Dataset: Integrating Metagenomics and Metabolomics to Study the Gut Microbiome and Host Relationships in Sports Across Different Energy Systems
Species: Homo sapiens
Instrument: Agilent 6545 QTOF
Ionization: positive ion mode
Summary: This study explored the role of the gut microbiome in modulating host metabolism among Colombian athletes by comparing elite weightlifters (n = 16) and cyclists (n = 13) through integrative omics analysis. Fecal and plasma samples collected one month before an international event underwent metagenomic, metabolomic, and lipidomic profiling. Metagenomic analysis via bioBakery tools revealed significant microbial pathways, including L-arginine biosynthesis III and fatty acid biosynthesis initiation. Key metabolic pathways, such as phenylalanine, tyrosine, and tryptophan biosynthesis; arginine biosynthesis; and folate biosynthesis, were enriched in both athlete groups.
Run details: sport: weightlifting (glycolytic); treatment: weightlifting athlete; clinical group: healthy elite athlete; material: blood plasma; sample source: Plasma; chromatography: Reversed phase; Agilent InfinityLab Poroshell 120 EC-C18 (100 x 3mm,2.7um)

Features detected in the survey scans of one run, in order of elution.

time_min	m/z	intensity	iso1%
18.14	68.982	2.4e3	-
18.14	890.502	2.1e3	-
18.14	137.964	1.9e3	-
18.14	852.553	1.8e3	-
18.14	406.330	1.8e3	-
18.14	877.478	1.6e3	-
18.14	121.072	1.5e3	-
18.14	459.303	1.4e3	-
18.14	99.000	1.2e3	-
18.14	870.529	1.2e3	-
18.14	114.091	1.2e3	-
18.14	960.427	1.1e3	-
18.16	571.430	5.4e3	65
18.16	840.486	2.4e3	66
18.16	867.504	2.1e3	-
18.16	123.117	2.0e3	-
18.16	76.943	1.9e3	-
18.16	866.529	1.5e3	81
18.16	895.502	1.1e3	-
18.18	107.049	2.8e3	-
18.18	95.086	2.0e3	-
18.18	185.078	1.4e3	-
18.18	76.934	1.3e3	-
18.18	133.930	1.3e3	-
18.18	217.884	1.2e3	-
18.19	224.128	4.1e3	-
18.19	859.499	2.1e3	-
18.19	299.259	1.5e3	-
18.19	327.217	1.3e3	-
18.21	619.492	6.8e3	49
18.21	75.936	2.5e3	-
18.21	263.238	2.1e3	-
18.21	102.091	2.0e3	-
18.21	141.114	1.9e3	-
18.21	595.495	1.6e3	-
18.21	874.471	1.5e3	87
18.21	121.101	1.5e3	-
18.21	94.944	1.5e3	-
18.21	553.483	1.3e3	-
18.23	281.248	4.8e3	-
